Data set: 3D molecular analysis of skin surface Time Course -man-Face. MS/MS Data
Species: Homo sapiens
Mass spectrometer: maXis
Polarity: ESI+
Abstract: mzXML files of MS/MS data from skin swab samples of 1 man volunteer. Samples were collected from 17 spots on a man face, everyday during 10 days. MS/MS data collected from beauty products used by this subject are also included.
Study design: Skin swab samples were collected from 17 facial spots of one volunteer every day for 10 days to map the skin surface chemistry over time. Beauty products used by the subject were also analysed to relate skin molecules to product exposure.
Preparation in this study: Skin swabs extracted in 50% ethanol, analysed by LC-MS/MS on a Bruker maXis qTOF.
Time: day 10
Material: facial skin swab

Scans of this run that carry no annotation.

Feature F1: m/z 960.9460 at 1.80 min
186.2304 13
294.8033 66
416.9509 62
419.0587 64
479.3114 66
564.5550 36
569.1894 81
607.8542 89
645.0519 66
712.8642 66
790.9460 57
825.9907 51
878.5597 11
893.8547 70
903.9392 74
960.9475 100

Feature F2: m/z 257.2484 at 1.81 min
97.0624 31
109.1009 16
120.8650 19
121.0949 17
136.1231 16
139.1069 14
142.9381 18
156.1460 15
163.1518 18
167.1423 13
171.1747 16
174.1508 12
205.1691 14
214.9239 14
217.0650 13
219.2177 33
220.2198 15
237.2201 16
254.9612 14
255.1233 12
255.2282 18
257.2469 100

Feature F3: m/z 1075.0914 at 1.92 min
138.0549 34
154.0935 100
157.0551 29
157.0883 39
307.9738 24
410.6874 24
616.9609 19
651.0759 18
655.3132 21
700.2096 4
816.1528 27
819.4140 27
821.0214 38
843.3843 24
848.2523 19
850.7234 18
890.1987 36
944.0177 18
945.0079 34
951.7070 41
1006.3920 19

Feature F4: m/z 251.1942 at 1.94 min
83.9493 100
93.0708 90
132.8892 47
149.0533 28
181.0360 62
232.1015 71
233.0546 9
235.1985 14
249.1440 55

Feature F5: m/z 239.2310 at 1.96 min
135.1171 73
139.0787 100
163.0754 77
174.9922 25
216.1393 59
236.9445 45

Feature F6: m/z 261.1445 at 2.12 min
132.1012 87
159.9089 33
175.0345 32
177.9509 27
190.0359 26
198.1179 24
202.9263 27
206.8946 31
216.1043 17
216.1511 13
239.9288 38
242.1072 20
243.1302 23
244.1274 39
245.0924 29
253.9611 24
256.0237 16
259.1253 20
261.1413 100

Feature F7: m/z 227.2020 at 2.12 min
115.0720 52
116.0658 100
128.9451 46
148.0200 43
183.1120 38
184.1206 41
186.1625 43
191.1845 52
225.0485 42
225.1142 40

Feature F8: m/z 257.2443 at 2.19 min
122.9815 33
125.0917 44
135.1179 37
139.1047 35
140.0712 33
143.0692 33
171.1332 36
173.1570 30
177.1581 34
178.1636 34
181.1541 32
187.1471 34
197.0829 30
212.1003 40
214.9942 31
219.2049 32
235.1134 30
237.2137 32
237.2514 32
239.1559 37
246.0752 34
257.2467 100

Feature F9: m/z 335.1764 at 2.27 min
120.0765 90
138.0060 10
173.1308 62
196.0421 62
197.0186 44
219.2081 69
273.2497 23
277.2119 98
288.2011 73
294.2707 100
296.0351 71
296.1686 71
298.2067 81
306.0875 71
317.2075 27
333.2032 69
333.2686 69
335.1716 73

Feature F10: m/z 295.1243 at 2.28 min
120.0787 49
130.0482 24
136.0814 31
166.0856 100
186.0975 26
192.0470 30
201.1608 30
213.0781 25
219.2111 21
247.0846 25
249.1576 23
249.1820 32
257.2480 84
263.1394 39
264.1768 23
270.1167 26
275.1447 32
277.1303 25
277.1548 39
278.1040 51
279.1040 30
295.1251 30

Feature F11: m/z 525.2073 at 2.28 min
110.0743 18
120.0765 14
183.1175 22
221.1040 12
227.0596 12
235.0919 12
262.1266 19
287.1209 16
290.1235 25
303.1730 17
316.1131 19
339.9766 22
366.1274 13
412.4403 24
439.7658 13
466.1526 13
466.2214 15
467.2189 15
505.1011 17
514.9766 21
522.7967 18
525.2062 100

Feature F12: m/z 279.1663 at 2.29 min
101.0178 24
120.0830 100
149.0559 26
157.0627 34
180.8835 29
207.0895 33
231.1143 16
232.0320 25
236.1184 24
268.1414 21
277.1390 19
277.1893 21
279.1685 26
